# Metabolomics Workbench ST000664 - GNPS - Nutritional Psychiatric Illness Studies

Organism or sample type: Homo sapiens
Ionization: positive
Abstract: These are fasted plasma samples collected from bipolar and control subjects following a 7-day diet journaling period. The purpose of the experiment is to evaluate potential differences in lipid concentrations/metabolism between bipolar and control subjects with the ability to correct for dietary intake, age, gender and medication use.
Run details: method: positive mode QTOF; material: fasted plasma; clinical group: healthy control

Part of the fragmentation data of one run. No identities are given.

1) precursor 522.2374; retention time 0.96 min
105.072 = 10; 119.050 = 11; 260.991 = 61; 265.103 = 12; 337.023 = 107; 385.160 = 23; 393.086 = 364; 449.148 = 999; 466.175 = 11; 505.215 = 116; 522.236 = 139

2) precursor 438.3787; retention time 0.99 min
89.058 = 110; 133.086 = 207; 151.104 = 40; 239.149 = 781; 257.970 = 70; 367.298 = 116; 378.133 = 50; 385.308 = 323; 403.242 = 91; 421.247 = 111; 421.290 = 40; 421.343 = 382; 421.361 = 267; 438.374 = 999

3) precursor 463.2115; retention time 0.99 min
59.063 = 229; 149.041 = 8; 195.029 = 19; 342.018 = 59; 376.257 = 36; 380.965 = 12; 381.110 = 10; 401.193 = 13; 418.305 = 7; 430.084 = 24; 430.111 = 17; 446.102 = 9; 446.120 = 55; 463.211 = 999

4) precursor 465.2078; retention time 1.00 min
59.062 = 247; 195.032 = 57; 292.199 = 52; 315.240 = 40; 349.095 = 34; 385.289 = 36; 401.334 = 45; 405.159 = 64; 429.301 = 38; 429.335 = 63; 447.346 = 109; 448.129 = 29; 448.202 = 96; 465.209 = 999

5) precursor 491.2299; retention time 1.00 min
59.063 = 203; 195.037 = 33; 310.886 = 34; 311.206 = 21; 371.210 = 39; 386.997 = 23; 431.017 = 30; 431.207 = 30; 432.213 = 71; 437.342 = 12; 455.345 = 31; 473.365 = 46; 491.225 = 999

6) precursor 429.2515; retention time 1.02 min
59.063 = 88; 60.070 = 177; 195.032 = 35; 207.024 = 146; 302.192 = 88; 368.924 = 97; 368.993 = 146; 412.246 = 52; 412.300 = 52; 429.252 = 999

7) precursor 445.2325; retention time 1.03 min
59.062 = 303; 177.111 = 43; 315.084 = 57; 324.985 = 14; 333.095 = 15; 341.022 = 119; 445.235 = 999

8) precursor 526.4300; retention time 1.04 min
89.061 = 58; 133.085 = 129; 221.149 = 37; 327.200 = 396; 337.269 = 52; 453.157 = 38; 453.172 = 30; 468.291 = 32; 468.311 = 72; 491.351 = 31; 491.373 = 65; 509.385 = 178; 509.407 = 51; 526.426 = 999

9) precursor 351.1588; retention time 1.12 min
133.028 = 66; 149.025 = 72; 193.064 = 618; 202.076 = 65; 203.084 = 53; 221.097 = 81; 231.079 = 116; 233.059 = 174; 249.092 = 59; 259.073 = 146; 277.085 = 999; 295.101 = 48; 319.224 = 68; 351.160 = 229

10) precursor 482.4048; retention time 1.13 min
89.061 = 92; 133.085 = 221; 177.112 = 91; 184.071 = 203; 279.226 = 73; 283.176 = 673; 387.325 = 79; 411.320 = 132; 429.336 = 189; 447.099 = 70; 447.345 = 407; 464.313 = 75; 465.369 = 542; 482.403 = 999

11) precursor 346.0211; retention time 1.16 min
98.990 = 31; 115.122 = 52; 140.998 = 21; 194.027 = 88; 196.034 = 34; 198.014 = 44; 212.032 = 31; 242.011 = 37; 258.050 = 33; 284.022 = 127; 285.996 = 56; 300.020 = 39; 302.026 = 177; 346.019 = 999

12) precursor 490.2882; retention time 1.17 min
86.099 = 9; 100.115 = 6; 104.106 = 70; 104.113 = 19; 146.984 = 44; 184.071 = 13; 285.236 = 21; 296.252 = 22; 387.190 = 12; 393.315 = 12; 431.213 = 440; 431.248 = 26; 473.318 = 41; 490.285 = 999

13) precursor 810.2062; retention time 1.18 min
557.161 = 35; 616.173 = 999; 793.520 = 22; 810.200 = 931

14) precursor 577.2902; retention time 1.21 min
59.064 = 98; 89.057 = 7; 195.037 = 23; 417.296 = 7; 456.932 = 8; 519.333 = 33; 560.385 = 94; 577.290 = 999

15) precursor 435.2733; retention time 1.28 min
59.064 = 79; 130.075 = 44; 165.022 = 78; 193.013 = 865; 211.022 = 93; 223.153 = 51; 248.148 = 48; 305.139 = 999; 314.989 = 120; 323.147 = 160; 374.997 = 43; 418.258 = 55; 418.319 = 75; 435.273 = 210

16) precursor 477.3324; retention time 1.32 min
59.063 = 173; 133.086 = 13; 135.112 = 6; 157.012 = 10; 379.284 = 5; 417.148 = 6; 460.260 = 12; 477.330 = 999

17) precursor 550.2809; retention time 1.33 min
104.106 = 32; 119.085 = 291; 129.053 = 33; 265.104 = 40; 361.268 = 27; 399.181 = 42; 413.154 = 47; 477.212 = 104; 477.242 = 51; 491.274 = 282; 507.259 = 55; 533.250 = 999; 542.323 = 84; 550.287 = 442

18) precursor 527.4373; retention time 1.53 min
59.063 = 243; 104.107 = 37; 133.087 = 23; 184.076 = 28; 219.174 = 30; 240.108 = 27; 319.194 = 33; 327.200 = 86; 328.207 = 83; 386.279 = 69; 468.271 = 71; 509.267 = 26; 510.406 = 45; 527.437 = 999

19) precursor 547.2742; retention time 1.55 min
59.063 = 198; 104.108 = 83; 105.113 = 22; 133.086 = 35; 184.074 = 669; 185.076 = 132; 291.231 = 29; 292.234 = 36; 403.232 = 32; 404.235 = 43; 427.014 = 29; 529.348 = 194; 530.375 = 348; 547.281 = 999

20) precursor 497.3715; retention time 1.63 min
86.098 = 42; 87.101 = 12; 104.108 = 170; 105.111 = 49; 125.000 = 65; 166.063 = 17; 184.074 = 999; 185.077 = 318; 258.111 = 16; 313.276 = 15; 314.278 = 52; 420.260 = 19; 479.333 = 367; 495.753 = 25

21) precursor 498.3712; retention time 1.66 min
86.097 = 50; 104.108 = 247; 105.111 = 93; 106.113 = 31; 125.001 = 65; 184.073 = 999; 185.076 = 448; 186.077 = 372; 314.280 = 32; 315.280 = 47; 478.323 = 28; 480.335 = 528; 496.747 = 33

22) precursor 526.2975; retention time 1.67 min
86.093 = 57; 89.062 = 139; 104.105 = 201; 133.090 = 118; 177.114 = 106; 203.008 = 107; 327.202 = 466; 385.273 = 80; 459.243 = 185; 475.224 = 89; 509.374 = 128; 509.401 = 110; 518.317 = 547; 526.300 = 999

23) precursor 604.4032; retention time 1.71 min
104.108 = 22; 184.073 = 116; 305.246 = 26; 460.255 = 16; 507.318 = 11; 519.318 = 11; 528.348 = 76; 544.323 = 24; 546.353 = 999; 587.389 = 18; 587.410 = 11; 604.408 = 72

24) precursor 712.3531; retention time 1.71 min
104.107 = 14; 313.267 = 12; 459.245 = 208; 518.317 = 999; 712.344 = 114

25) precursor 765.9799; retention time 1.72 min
104.107 = 36; 313.274 = 24; 459.247 = 301; 518.319 = 999; 519.328 = 33; 599.426 = 34; 765.987 = 215

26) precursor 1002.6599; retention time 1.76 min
104.108 = 10; 184.073 = 9; 459.249 = 18; 478.332 = 12; 496.339 = 124; 497.345 = 7; 510.357 = 10; 518.321 = 73; 534.291 = 23; 754.992 = 8; 910.555 = 9; 991.669 = 244; 999.422 = 9; 1002.657 = 999

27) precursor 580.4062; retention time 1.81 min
104.108 = 19; 184.073 = 122; 504.343 = 56; 522.354 = 999; 580.407 = 115

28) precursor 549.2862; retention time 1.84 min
59.062 = 156; 162.949 = 8; 184.072 = 56; 185.079 = 10; 195.038 = 22; 228.997 = 11; 435.158 = 29; 490.250 = 12; 491.228 = 10; 493.225 = 23; 504.245 = 41; 531.329 = 7; 532.272 = 11; 549.285 = 999

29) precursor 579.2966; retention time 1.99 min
59.063 = 122; 385.295 = 15; 391.007 = 54; 458.204 = 22; 465.183 = 81; 519.170 = 21; 519.242 = 24; 519.263 = 12; 521.195 = 12; 521.257 = 25; 521.344 = 12; 523.226 = 24; 544.330 = 12; 579.295 = 999

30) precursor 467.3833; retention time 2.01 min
59.063 = 348; 195.038 = 79; 254.245 = 57; 255.251 = 66; 272.254 = 44; 273.265 = 103; 325.213 = 46; 404.355 = 53; 409.380 = 213; 414.345 = 115; 432.353 = 141; 449.365 = 45; 450.369 = 202; 467.383 = 999
